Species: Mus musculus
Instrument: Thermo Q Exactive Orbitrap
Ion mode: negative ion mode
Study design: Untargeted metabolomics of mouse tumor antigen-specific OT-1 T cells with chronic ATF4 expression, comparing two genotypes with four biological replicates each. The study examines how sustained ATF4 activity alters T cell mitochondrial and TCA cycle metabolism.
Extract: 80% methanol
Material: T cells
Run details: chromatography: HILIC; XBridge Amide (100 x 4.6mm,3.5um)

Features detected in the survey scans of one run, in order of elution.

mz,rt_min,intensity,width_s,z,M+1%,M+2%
116.0682,17.98,7.7e4,10,-,-,-
90.0306,18.04,3.0e4,12,-,-,-
130.1268,18.07,1.1e5,33,-,-,-
206.0821,18.10,2.4e4,26,-,-,-
241.1806,18.10,2.2e4,58,-,-,-
119.0308,18.12,4.6e4,69,-,-,-
89.0152,18.15,9.4e4,19,-,-,-
89.0343,18.15,6.1e4,15,-,-,-
149.0245,18.15,2.8e4,50,-,-,-
98.0246,18.18,1.0e5,499,-,-,-
131.0927,18.18,6.3e4,76,-,-,-
134.9434,18.18,3.8e4,67,-,-,-
90.0305,18.18,3.7e4,15,-,-,-
143.0826,18.18,2.8e4,141,-,-,-
130.0511,18.21,3.0e5,33,-,-,-
242.0797,18.21,1.6e5,95,1,9,-
190.0720,18.21,4.8e4,342,-,-,-
212.0904,18.21,2.7e4,93,-,-,-
116.0771,18.27,6.8e4,12,-,-,-
130.0988,18.27,4.0e4,26,-,-,-
128.0408,18.27,3.2e4,24,-,-,-
130.0824,18.30,2.3e5,31,-,-,-
116.0680,18.30,7.8e4,17,-,-,-
168.0431,18.30,5.9e4,67,-,-,-
129.0507,18.30,4.4e4,247,-,-,-
118.0145,18.30,2.9e4,26,-,-,-
184.0382,18.30,2.2e4,36,-,-,-
88.9375,18.33,1.5e5,12,-,-,-
156.9977,18.35,6.0e4,34,-,-,-
89.1127,18.38,3.9e5,9,-,-,-
88.9361,18.38,3.8e5,36,-,-,-
120.0383,18.38,3.0e5,57,-,-,-
130.2428,18.38,2.0e5,9,-,-,-
89.0471,18.38,2.0e5,34,-,-,-
129.9309,18.38,1.8e5,36,-,-,-
116.2028,18.38,7.7e4,10,-,-,-
116.0673,18.38,7.7e4,36,-,-,-
115.9399,18.38,6.9e4,38,-,-,-
119.0307,18.38,4.8e4,46,-,-,-
119.1711,18.38,4.7e4,10,-,-,-
150.0311,18.38,4.7e4,34,-,-,-
118.8981,18.38,4.2e4,36,-,-,-
129.2096,18.38,4.1e4,12,-,-,-
116.0772,18.38,3.4e4,57,-,-,-
128.9015,18.38,3.3e4,40,-,-,-
118.0410,18.38,3.1e4,43,-,-,-
141.1924,18.38,2.5e4,29,-,-,-
128.1872,18.38,2.5e4,29,-,-,-
127.8830,18.38,2.4e4,34,-,-,-
131.0842,18.41,1.0e5,55,-,-,-
130.1043,18.41,6.6e4,28,-,-,-
224.1039,18.41,4.3e4,38,-,-,-
116.0858,18.41,2.4e4,141,-,-,-
112.0152,18.41,2.4e4,14,-,-,-
130.0510,18.44,2.7e5,12,-,-,-
130.0826,18.44,2.4e5,43,-,-,-
89.0143,18.47,7.7e4,12,-,-,-
116.0682,18.47,7.5e4,22,-,-,-
129.0510,18.47,4.4e4,29,-,-,-
139.0149,18.47,3.3e4,52,-,-,-
60.0198,18.47,2.9e4,10,-,-,-
128.0305,18.50,2.6e4,53,-,-,-
172.9578,18.53,1.4e5,270,-,-,-
131.0349,18.56,2.2e5,88,-,-,-
61.9882,18.56,1.3e5,407,-,-,-
140.0353,18.56,4.9e4,60,-,-,-
157.0505,18.56,4.7e4,115,-,-,-
89.0275,18.58,4.0e5,26,-,-,-
89.0149,18.58,1.0e5,19,-,-,-
130.0714,18.58,5.8e4,24,-,-,-
194.9058,18.58,4.3e4,189,-,-,-
195.0873,18.58,3.6e4,131,-,-,-
182.0571,18.58,2.8e4,55,-,-,-
144.0302,18.58,2.6e4,124,-,-,-
89.0472,18.61,2.0e5,17,-,-,-
208.9345,18.61,1.4e5,227,-,-,-
130.1280,18.61,1.0e5,16,-,-,-
156.9976,18.61,5.4e4,14,-,-,-
116.1055,18.61,4.0e4,64,-,-,-
172.0615,18.61,3.1e4,65,-,-,-
138.0561,18.61,2.5e4,95,-,-,-
187.1339,18.64,3.1e4,40,-,-,-
88.0124,18.64,2.5e4,14,-,-,-
130.0510,18.67,2.9e5,21,-,-,-
89.0019,18.67,2.0e5,33,-,-,-
89.0337,18.67,9.2e4,12,-,-,-
89.0365,18.67,3.6e4,24,-,-,-
140.8409,18.67,2.4e4,78,-,-,-
199.1338,18.67,2.3e4,59,-,-,-
388.9445,18.67,2.1e4,14,-,-,-
141.0305,18.70,4.0e4,74,-,-,-
168.0666,18.70,2.5e4,24,-,-,-
88.9373,18.73,2.1e5,9,-,-,-
115.9416,18.73,4.0e4,16,-,-,-
118.9999,18.73,2.7e4,160,-,-,-
118.8999,18.73,2.4e4,16,-,-,-
130.2447,18.76,6.3e4,14,-,-,-
132.0567,18.76,2.3e4,62,-,-,-
89.0276,18.81,3.9e5,26,1,9,-
89.0012,18.81,9.4e4,9,-,-,-
131.0762,18.81,4.6e4,72,-,-,-
130.0832,18.84,1.8e5,24,-,-,-
125.0011,18.84,4.6e4,165,-,-,-
130.0826,18.87,2.2e5,57,-,-,-
119.0308,18.87,5.1e4,43,-,-,-
89.0022,18.90,1.7e5,33,-,-,-
94.0299,18.90,3.2e4,22,-,-,-
120.0382,18.93,3.2e5,14,-,-,-
78.0350,18.93,3.8e4,134,-,-,-
254.9675,18.93,2.8e4,33,-,-,-
164.0747,18.96,3.7e4,22,-,-,-
129.0194,18.99,1.4e5,77,-,-,-
89.0147,18.99,1.2e5,14,-,-,-
156.9976,18.99,5.4e4,10,-,-,-
119.0697,18.99,2.4e4,33,-,-,-
124.0515,18.99,2.2e4,57,-,-,-
89.0471,19.01,1.8e5,9,-,-,-
129.9328,19.01,9.1e4,17,-,-,-
159.1026,19.01,5.4e4,307,-,-,-
99.0087,19.01,3.4e4,96,-,-,-
145.0407,19.01,3.2e4,72,-,-,-
128.0411,19.01,2.5e4,26,-,-,-
91.0287,19.04,3.2e5,499,-,-,-
89.1131,19.04,3.2e5,14,-,-,-
88.9357,19.04,1.3e5,9,-,-,-
179.0561,19.04,7.5e4,438,-,-,-
200.0928,19.04,5.4e4,306,-,-,-
129.0509,19.04,5.0e4,36,-,-,-
154.0873,19.04,4.0e4,100,-,-,-
173.1011,19.04,3.1e4,150,-,-,-
90.0305,19.04,3.0e4,7,-,-,-
119.0700,19.04,2.3e4,53,-,-,-
319.1299,19.04,2.3e4,31,-,-,-
129.0954,19.04,2.2e4,48,-,-,-
119.0306,19.07,5.6e4,46,-,-,-
151.0512,19.07,5.5e4,349,-,-,-
119.0408,19.07,2.2e4,46,-,-,-
213.0879,19.07,2.1e4,29,-,-,-
116.0676,19.10,7.5e4,27,-,-,-
92.0115,19.10,2.5e4,45,-,-,-
232.0824,19.10,2.2e4,38,-,-,-
89.0341,19.13,1.2e5,26,-,-,-
160.9114,19.13,5.1e4,109,-,-,-
90.0189,19.13,2.4e4,215,-,-,-
138.0308,19.13,2.1e4,76,-,-,-
129.9308,19.16,1.1e5,14,-,-,-
128.0403,19.16,2.7e4,12,-,-,-
118.0591,19.16,2.4e4,185,-,-,-
119.0255,19.16,2.1e4,40,-,-,-
89.0024,19.19,2.0e5,21,-,-,-
89.0465,19.19,1.3e5,7,-,-,-
131.0349,19.21,2.2e5,15,-,-,-
104.0433,19.21,4.3e4,188,-,-,-
127.9966,19.21,2.4e4,52,-,-,-
180.0415,19.21,2.3e4,52,-,-,-
89.0476,19.24,2.1e5,29,-,-,-
131.0661,19.24,4.2e4,34,-,-,-
88.9362,19.27,3.4e5,28,-,-,-
129.9325,19.27,1.5e5,16,-,-,-
114.0197,19.27,1.0e5,495,-,-,-
130.1271,19.27,8.4e4,31,-,-,-
130.0986,19.27,3.1e4,53,-,-,-
176.0929,19.27,2.5e4,124,-,-,-
131.0840,19.30,7.7e4,10,-,-,-
116.0676,19.30,7.4e4,40,-,-,-
116.0679,19.30,6.7e4,43,-,-,-
130.1043,19.30,6.1e4,31,-,-,-
206.0821,19.30,2.5e4,71,-,-,-
140.0717,19.30,2.2e4,78,-,-,-
89.0337,19.33,1.3e5,17,-,-,-
248.9731,19.33,7.0e4,105,-,-,-
131.0662,19.33,4.6e4,57,-,-,-
128.0303,19.33,2.6e4,33,-,-,-
123.0200,19.33,2.1e4,62,-,-,-
89.1128,19.36,4.0e5,16,1,4,-
88.9371,19.36,2.8e5,16,-,-,-
130.0826,19.36,2.1e5,24,-,-,-
89.0468,19.36,1.8e5,17,-,-,-
130.2430,19.36,1.7e5,16,-,-,-
89.0016,19.36,1.5e5,17,-,-,-
129.0194,19.36,1.4e5,41,-,-,-
116.2029,19.36,6.7e4,22,-,-,-
119.1712,19.36,5.0e4,22,-,-,-
115.9414,19.36,4.6e4,24,-,-,-
118.8996,19.36,3.6e4,33,-,-,-
130.0511,19.39,2.7e5,59,1,11,-
131.0349,19.39,2.2e5,45,-,-,-
89.0149,19.39,1.2e5,12,-,-,-
130.0706,19.39,4.5e4,40,-,-,-
199.1339,19.39,2.1e4,26,-,-,-
120.0386,19.42,3.0e5,16,-,-,-
83.0253,19.42,8.0e4,509,-,-,-
156.9976,19.42,5.9e4,28,-,-,-
129.0511,19.42,5.8e4,34,-,-,-
131.0926,19.42,5.1e4,34,-,-,-
145.0870,19.42,4.6e4,247,-,-,-
116.0576,19.42,2.5e4,45,-,-,-
131.0841,19.44,9.7e4,12,-,-,-
91.0554,19.44,3.7e4,214,-,-,-
130.9136,19.44,2.8e4,26,-,-,-
167.0825,19.44,2.2e4,26,-,-,-
209.9340,19.47,2.1e4,36,-,-,-
132.8678,19.50,5.6e4,19,-,-,-
158.9117,19.50,5.5e4,112,-,-,-
134.8650,19.50,2.6e4,14,-,-,-
89.1134,19.56,1.3e5,10,-,-,-
89.0152,19.59,9.8e4,9,-,-,-
89.0358,19.59,7.9e4,7,-,-,-
133.0755,19.59,4.4e4,234,-,-,-
127.0012,19.59,4.2e4,12,-,-,-
92.0256,19.59,2.4e4,69,-,-,-
89.0340,19.62,1.2e5,19,-,-,-
142.9751,19.62,5.3e4,184,-,-,-
90.0305,19.62,3.1e4,12,-,-,-
184.0382,19.62,2.2e4,65,-,-,-
143.0713,19.65,1.1e5,405,-,-,-
129.9306,19.65,1.1e5,7,-,-,-
88.8490,19.65,4.4e4,24,-,-,-
89.2014,19.65,3.7e4,14,-,-,-
116.1058,19.67,3.1e4,17,-,-,-
141.0556,19.67,2.6e4,91,-,-,-
129.0509,19.70,6.1e4,43,-,-,-
129.0517,19.70,5.8e4,21,-,-,-
119.0306,19.70,5.7e4,45,-,-,-
116.0434,19.73,5.5e4,177,-,-,-
110.0359,19.73,2.4e4,74,-,-,-
89.0466,19.76,1.5e5,22,-,-,-
89.0155,19.79,1.1e5,14,-,-,-
120.0384,19.82,2.9e5,10,-,-,-
130.1042,19.82,4.0e4,38,-,-,-
115.9400,19.90,4.0e4,31,-,-,-
179.0826,19.90,3.5e4,81,-,-,-
105.0015,19.90,2.9e4,40,-,-,-
134.8653,19.90,2.7e4,24,-,-,-
101.0607,19.90,2.7e4,41,-,-,-
176.8434,19.90,2.6e4,36,-,-,-
184.0615,19.90,2.4e4,68,-,-,-
157.0057,19.90,2.2e4,45,-,-,-
116.0679,19.93,5.8e4,62,-,-,-
137.0437,19.93,4.2e4,115,-,-,-
151.0877,19.93,2.1e4,38,-,-,-
130.2443,19.99,5.1e4,14,-,-,-
89.0220,20.02,4.0e5,28,-,-,-
130.0510,20.02,2.3e5,17,-,-,-
89.0342,20.02,1.1e5,21,-,-,-
112.0404,20.02,9.0e4,473,-,-,-
185.1183,20.02,3.7e4,48,-,-,-
119.0707,20.02,2.4e4,10,-,-,-
86.0250,20.02,2.2e4,57,-,-,-
170.0823,20.02,2.1e4,21,-,-,-
132.0567,20.02,2.1e4,62,-,-,-
89.0474,20.05,2.1e5,34,-,-,-
97.0405,20.05,1.2e5,576,-,-,-
130.1277,20.05,8.0e4,38,-,-,-
116.0764,20.05,5.9e4,14,-,-,-
130.1049,20.05,3.3e4,24,-,-,-
129.0952,20.05,3.0e4,59,-,-,-
131.1113,20.05,2.7e4,47,-,-,-
257.1142,20.05,2.4e4,42,-,-,-
130.0731,20.05,2.2e4,28,-,-,-
130.0826,20.08,1.5e5,38,-,-,-
187.0419,20.08,5.6e4,14,-,-,-
136.0073,20.08,3.2e4,143,-,-,-
99.0087,20.08,2.8e4,68,-,-,-
130.2430,20.11,1.2e5,16,-,-,-
210.9315,20.11,6.5e4,131,-,-,-
116.2028,20.11,5.0e4,16,-,-,-
252.9782,20.11,3.5e4,28,-,-,-
118.9000,20.11,2.5e4,9,-,-,-
128.9035,20.11,2.2e4,9,-,-,-
131.0349,20.13,1.9e5,9,-,-,-
89.0018,20.13,1.8e5,21,-,-,-
89.0184,20.13,6.6e4,10,-,-,-
131.0601,20.13,6.6e4,112,-,-,-
130.0469,20.13,6.0e4,17,-,-,-
169.0870,20.13,2.4e4,74,-,-,-
116.0384,20.13,2.2e4,28,-,-,-
129.0194,20.16,2.2e5,21,-,-,-
77.0155,20.16,2.6e4,47,-,-,-
146.0823,20.16,2.3e4,36,-,-,-
156.9837,20.16,2.2e4,24,-,-,-
89.1127,20.19,3.6e5,14,-,-,-
111.0087,20.19,2.0e5,7,-,-,-
129.9309,20.19,9.1e4,33,-,-,-
85.0662,20.22,3.0e4,216,-,-,-
141.0112,20.22,2.2e4,21,-,-,-
187.0013,20.31,1.1e5,275,-,-,-
89.0341,20.31,8.7e4,35,-,-,-
89.0153,20.31,8.1e4,9,-,-,-
103.0036,20.31,3.8e4,36,-,-,-
276.9495,20.31,2.1e4,21,-,-,-
173.0091,20.34,3.8e5,29,1,7,-
217.0029,20.34,2.1e5,63,-,-,-
129.0194,20.34,2.0e5,23,-,-,-
194.9464,20.34,1.6e5,17,-,-,-
89.0478,20.34,1.3e5,10,-,-,-
78.9593,20.34,5.3e4,16,-,-,-
176.9359,20.34,3.2e4,37,-,-,-
176.9810,20.34,2.1e4,31,-,-,-
232.9022,20.34,2.1e4,12,-,-,-
98.9667,20.37,3.3e5,154,-,-,-
134.8946,20.37,1.2e5,14,-,-,-
178.9727,20.37,8.7e4,24,-,-,-
190.0179,20.37,4.8e4,36,-,-,-
238.9810,20.37,2.8e4,21,-,-,-
89.1135,20.39,1.3e5,9,-,-,-
88.9373,20.39,1.2e5,9,-,-,-
156.9975,20.39,7.9e4,67,-,-,-
129.0508,20.39,6.6e4,38,-,-,-
131.0662,20.39,5.4e4,59,-,-,-
98.9718,20.39,4.8e4,17,-,-,-
174.9468,20.39,4.5e4,12,-,-,-
174.9924,20.39,4.1e4,36,-,-,-
136.8916,20.39,4.0e4,12,-,-,-
128.0303,20.39,2.7e4,38,-,-,-
174.9538,20.42,2.6e4,24,-,-,-
176.9493,20.42,2.5e4,21,-,-,-
129.0306,20.45,2.3e4,66,-,-,-
131.0349,20.48,1.7e5,26,-,-,-
116.0759,20.51,3.9e4,54,-,-,-
131.0764,20.54,5.4e4,215,-,-,-
129.0607,20.57,6.8e4,317,-,-,-
131.0307,20.57,2.4e4,73,-,-,-
89.1128,20.60,3.7e5,12,-,-,-
88.9361,20.60,2.6e5,9,-,-,-
145.0508,20.60,1.1e5,31,-,-,-
130.2430,20.60,1.0e5,12,-,-,-
128.9011,20.60,4.7e4,10,-,-,-
118.8980,20.60,4.1e4,10,-,-,-
130.9131,20.60,3.9e4,10,-,-,-
89.0341,20.63,6.4e4,14,-,-,-
129.2095,20.63,6.2e4,12,-,-,-
131.0619,20.63,5.3e4,9,-,-,-
131.2286,20.63,4.7e4,14,-,-,-
127.0013,20.63,3.8e4,70,-,-,-
119.0305,20.66,7.2e4,42,-,-,-
129.0511,20.66,6.7e4,36,-,-,-
129.0597,20.74,5.5e4,182,-,-,-
119.0704,20.74,3.0e4,37,-,-,-
131.0780,20.77,2.2e4,44,-,-,-
89.0480,20.83,1.2e5,19,-,-,-
129.0513,20.83,6.1e4,31,-,-,-
130.1039,20.83,2.2e4,39,-,-,-
89.0340,20.86,8.5e4,30,-,-,-
198.1135,20.86,2.4e4,175,-,-,-
131.0349,20.92,1.4e5,7,-,-,-
89.0014,20.92,1.3e5,12,-,-,-
130.0821,20.92,7.6e4,11,-,-,-
119.0304,20.92,7.5e4,35,-,-,-
130.0510,20.98,1.6e5,12,-,-,-
130.0823,21.01,8.2e4,25,-,-,-
145.0507,21.01,8.0e4,14,-,-,-
89.0345,21.01,6.7e4,12,-,-,-
131.0840,21.01,3.8e4,96,-,-,-
130.9149,21.01,2.6e4,12,-,-,-
175.0724,21.01,2.1e4,58,-,-,-
118.8996,21.03,4.1e4,12,-,-,-
128.9029,21.03,3.6e4,25,-,-,-
130.0712,21.03,2.5e4,12,-,-,-
89.0029,21.09,6.6e4,14,-,-,-
129.0952,21.12,2.6e4,60,-,-,-
88.9363,21.21,1.7e5,21,-,-,-
89.0020,21.21,1.4e5,46,-,-,-
130.0510,21.24,1.3e5,16,-,-,-
129.0194,21.27,8.6e4,23,-,-,-
119.1713,21.27,6.6e4,35,-,-,-
131.0667,21.30,4.9e4,77,-,-,-
130.0826,21.33,8.7e4,34,-,-,-
145.0508,21.33,7.8e4,28,-,-,-
116.0679,21.33,3.3e4,37,-,-,-
131.0349,21.36,1.4e5,16,-,-,-
89.0148,21.36,8.1e4,23,-,-,-
90.0305,21.36,2.5e4,14,-,-,-
92.0346,21.39,3.7e5,75,-,-,-
118.9993,21.42,3.2e4,27,-,-,-
89.1136,21.45,5.6e4,9,-,-,-
131.0663,21.45,4.7e4,57,-,-,-
119.0307,21.48,8.5e4,28,-,-,-
89.0480,21.48,7.6e4,18,-,-,-
89.0023,21.51,1.2e5,11,-,-,-
119.0002,21.51,3.6e4,14,-,-,-
130.0509,21.54,1.3e5,9,-,-,-
130.0825,21.57,7.7e4,46,-,-,-
119.0308,21.59,6.9e4,35,-,-,-
89.0154,21.59,5.0e4,9,-,-,-
129.0958,21.59,2.6e4,30,-,-,-
89.0343,21.74,6.2e4,16,-,-,-
129.0194,21.77,8.9e4,32,-,-,-
88.9361,21.80,1.6e5,21,-,-,-
129.0512,21.80,6.2e4,26,-,-,-
131.0662,21.80,4.1e4,66,-,-,-
129.9307,21.80,3.6e4,41,-,-,-
119.1711,21.83,7.6e4,12,-,-,-
130.2429,21.83,5.1e4,12,-,-,-
129.2096,21.83,4.8e4,18,-,-,-
131.2286,21.83,3.7e4,16,-,-,-
119.0709,21.86,2.3e4,11,-,-,-
75.0089,21.89,4.4e5,11,-,-,-
89.0148,21.92,7.7e4,14,-,-,-
145.0508,21.92,7.2e4,18,-,-,-
